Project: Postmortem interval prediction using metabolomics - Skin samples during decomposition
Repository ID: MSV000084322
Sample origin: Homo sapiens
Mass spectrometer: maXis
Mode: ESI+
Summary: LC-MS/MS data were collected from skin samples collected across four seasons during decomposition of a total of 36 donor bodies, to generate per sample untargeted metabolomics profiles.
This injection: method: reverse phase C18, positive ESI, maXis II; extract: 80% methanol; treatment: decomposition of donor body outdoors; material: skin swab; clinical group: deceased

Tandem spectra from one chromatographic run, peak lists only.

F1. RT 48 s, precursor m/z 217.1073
(105.023 10)
(130.997 8)
(157.081 20)
(181.111 18)
(189.038 13)
(199.135 14)
(217.107 100)

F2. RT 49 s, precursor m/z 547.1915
(229.928 3)
(233.040 3)
(233.075 14)
(235.009 3)
(337.104 100)
(338.108 21)

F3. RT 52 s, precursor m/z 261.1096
(139.118 2)
(143.989 3)
(160.996 2)
(215.015 3)
(225.154 4)
(226.076 3)
(233.027 3)
(243.057 2)
(245.024 3)
(261.107 100)

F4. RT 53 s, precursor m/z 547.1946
(180.018 3)
(197.083 2)
(233.078 16)
(234.088 2)
(247.953 3)
(262.122 2)
(301.929 2)
(337.036 6)
(337.101 100)
(338.105 21)
(339.089 2)
(365.132 3)

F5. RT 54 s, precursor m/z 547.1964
(163.070 4)
(218.954 3)
(223.026 3)
(229.157 3)
(233.078 33)
(236.103 3)
(320.942 2)
(337.023 3)
(337.104 100)
(338.109 28)
(338.989 2)
(376.026 2)
(409.494 2)
(489.998 2)

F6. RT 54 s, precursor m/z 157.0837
(97.063 10)
(157.085 100)

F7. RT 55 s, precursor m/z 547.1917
(226.110 2)
(233.080 10)
(234.079 5)
(266.989 2)
(337.102 100)
(338.104 22)
(339.079 5)
(365.120 3)
(419.090 2)
(504.147 2)

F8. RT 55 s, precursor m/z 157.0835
(112.595 10)
(157.083 100)

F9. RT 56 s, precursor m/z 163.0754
(105.033 22)
(105.938 5)
(163.079 100)

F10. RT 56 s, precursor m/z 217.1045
(157.086 75)
(189.027 87)
(199.100 100)
(209.052 100)

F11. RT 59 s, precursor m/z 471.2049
(233.067 10)
(233.096 11)
(259.085 10)
(261.080 18)
(261.110 69)
(337.043 28)
(337.102 100)
(338.073 8)
(338.107 33)
(339.104 8)
(339.694 6)
(341.862 4)
(455.662 4)

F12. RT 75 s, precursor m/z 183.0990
(113.957 19)
(159.980 12)
(183.098 100)

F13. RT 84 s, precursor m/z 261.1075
(143.103 14)
(225.030 11)
(227.162 16)
(261.108 100)

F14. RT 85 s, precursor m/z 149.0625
(105.033 11)
(149.061 100)

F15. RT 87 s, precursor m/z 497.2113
(167.067 6)
(303.024 5)
(336.977 4)
(337.021 12)
(337.105 100)
(337.874 3)
(338.098 29)
(339.000 6)
(339.084 10)
(352.822 6)
(435.162 4)
(449.225 3)

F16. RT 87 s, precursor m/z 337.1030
(156.050 2)
(177.039 4)
(203.034 4)
(335.166 2)
(337.099 100)

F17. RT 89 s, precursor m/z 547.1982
(233.068 22)
(233.087 22)
(234.078 7)
(283.011 9)
(337.101 100)
(338.029 17)
(338.106 20)
(343.237 5)
(364.931 4)

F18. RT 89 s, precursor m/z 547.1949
(227.820 3)
(233.080 5)
(234.058 5)
(273.061 13)
(337.073 29)
(337.104 100)
(337.381 2)
(338.108 23)
(338.333 3)
(339.104 12)
(339.723 6)
(372.016 7)
(373.160 9)
(407.047 5)
(450.861 3)

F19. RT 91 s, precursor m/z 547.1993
(233.082 24)
(245.026 6)
(336.967 5)
(337.021 7)
(337.104 100)
(337.219 3)
(338.016 5)
(338.068 6)
(338.108 19)
(339.093 9)
(357.116 8)

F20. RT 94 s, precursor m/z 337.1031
(313.204 100)

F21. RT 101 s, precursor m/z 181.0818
(181.053 28)
(181.084 100)

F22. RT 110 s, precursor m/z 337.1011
(138.028 4)
(164.929 4)
(181.074 2)
(327.722 1)
(331.186 3)
(337.098 100)

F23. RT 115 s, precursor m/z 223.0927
(205.080 11)
(223.092 100)

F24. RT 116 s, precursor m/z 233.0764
(233.079 100)

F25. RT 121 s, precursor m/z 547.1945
(139.020 5)
(199.106 4)
(233.079 20)
(234.073 4)
(267.023 5)
(307.124 5)
(319.046 3)
(337.013 6)
(337.039 10)
(337.106 100)
(338.024 2)
(338.108 15)
(339.115 6)
(341.059 8)
(349.106 4)
(370.112 2)
(399.121 6)
(513.145 5)

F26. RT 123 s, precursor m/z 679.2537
(243.096 2)
(294.221 2)
(331.235 3)
(337.103 49)
(338.047 3)
(338.099 8)
(344.152 2)
(365.134 100)
(366.059 2)
(366.105 7)
(366.143 20)
(367.144 7)
(467.162 3)
(475.103 2)
(529.042 2)

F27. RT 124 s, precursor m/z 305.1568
(137.058 100)
(163.037 80)
(203.066 73)

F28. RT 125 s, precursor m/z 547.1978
(97.030 15)
(193.091 11)
(225.080 7)
(233.058 11)
(233.079 9)
(234.083 9)
(235.014 7)
(236.092 5)
(335.109 9)
(336.943 7)
(336.985 3)
(337.048 33)
(337.102 100)
(338.088 17)
(338.120 11)
(384.073 3)
(387.027 7)
(477.144 2)

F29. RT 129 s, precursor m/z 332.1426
(149.060 100)
(151.027 15)
(167.064 11)
(182.149 5)
(227.067 14)
(239.242 12)
(267.093 13)
(292.252 5)
(298.253 13)

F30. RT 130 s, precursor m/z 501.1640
(104.107 14)
(233.072 9)
(247.151 4)
(307.116 17)
(325.125 15)
(338.117 8)
(354.094 6)
(454.094 11)
(501.158 100)

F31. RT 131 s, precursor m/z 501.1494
(100.081 12)
(182.049 8)
(201.044 11)
(221.098 11)
(261.046 7)
(261.102 11)
(262.072 9)
(275.107 8)
(293.104 6)
(297.162 4)
(317.093 3)
(331.171 9)
(365.139 10)
(369.120 8)
(425.067 5)
(501.153 100)

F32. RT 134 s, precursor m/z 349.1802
(179.062 7)
(185.056 6)
(185.079 8)
(186.089 11)
(187.084 6)
(197.093 6)
(211.082 4)
(313.109 8)
(338.993 3)
(349.175 100)

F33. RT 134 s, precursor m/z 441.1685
(109.034 68)
(111.034 67)
(138.052 51)
(184.041 51)
(233.080 100)
(235.081 9)
(241.080 60)
(243.050 39)
(251.137 45)
(254.074 26)
(254.141 29)
(257.040 28)
(261.101 33)
(279.118 63)
(280.118 29)
(282.100 19)
(307.146 40)
(362.845 32)
(395.092 24)
(398.914 25)

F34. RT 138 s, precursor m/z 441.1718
(185.055 9)
(201.003 10)
(204.071 8)
(230.074 10)
(233.079 32)
(234.080 8)
(259.053 7)
(259.120 3)
(268.037 9)
(306.054 8)
(339.205 4)
(408.181 6)
(438.744 3)
(441.174 100)

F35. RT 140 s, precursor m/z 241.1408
(99.047 18)
(123.835 6)
(141.083 16)
(159.077 22)
(176.081 8)
(195.070 21)
(196.837 9)
(197.098 17)
(207.095 22)
(207.145 18)
(223.004 13)
(223.103 27)
(223.133 21)
(241.142 100)

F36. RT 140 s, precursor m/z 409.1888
(183.065 81)
(211.069 56)
(231.049 56)
(236.102 49)
(251.120 100)
(255.059 41)
(391.164 49)

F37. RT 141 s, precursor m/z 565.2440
(145.067 3)
(167.073 8)
(231.079 5)
(239.950 2)
(249.143 5)
(251.052 4)
(251.120 100)
(252.088 6)
(252.110 10)
(253.109 6)
(295.082 3)
(327.066 7)
(337.048 5)
(337.107 15)
(338.105 6)
(339.101 4)
(355.187 7)
(363.023 4)
(365.129 14)
(366.127 6)
(376.339 2)
(378.684 2)
(401.116 5)
(401.157 5)
(495.195 7)
(501.170 3)
(562.184 8)

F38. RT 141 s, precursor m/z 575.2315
(167.070 15)
(228.142 15)
(233.082 8)
(245.064 8)
(261.070 14)
(261.116 30)
(261.180 7)
(262.116 14)
(263.079 18)
(265.046 14)
(281.118 10)
(283.143 9)
(311.171 12)
(335.107 10)
(337.105 80)
(337.865 3)
(337.982 4)
(338.109 13)
(339.048 16)
(355.289 6)
(361.140 12)
(365.135 100)
(366.105 32)
(366.140 19)
(367.143 9)
(418.965 15)
(427.104 8)
(475.232 12)
(539.137 7)
(540.128 9)

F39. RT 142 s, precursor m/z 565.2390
(201.145 7)
(231.051 7)
(243.051 7)
(251.047 5)
(251.071 8)
(251.118 100)
(252.093 8)
(252.133 37)
(252.873 5)
(253.106 7)
(265.253 5)
(277.903 6)
(283.114 3)
(327.216 4)
(337.037 7)
(337.106 22)
(338.017 5)
(338.080 3)
(339.094 7)
(353.136 6)
(365.148 4)
(381.156 5)
(391.197 6)
(409.147 4)
(412.150 5)
(528.523 3)

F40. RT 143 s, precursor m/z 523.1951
(99.036 9)
(146.049 9)
(209.107 10)
(218.088 4)
(239.087 8)
(248.082 6)
(265.133 2)
(267.174 5)
(269.133 5)
(281.122 8)
(283.110 11)
(297.091 8)
(337.015 11)
(337.105 100)
(337.791 5)
(338.066 3)
(338.120 8)
(339.110 5)
(371.114 6)
(375.103 6)
(378.109 10)
(394.191 11)
(447.117 9)
(521.286 6)
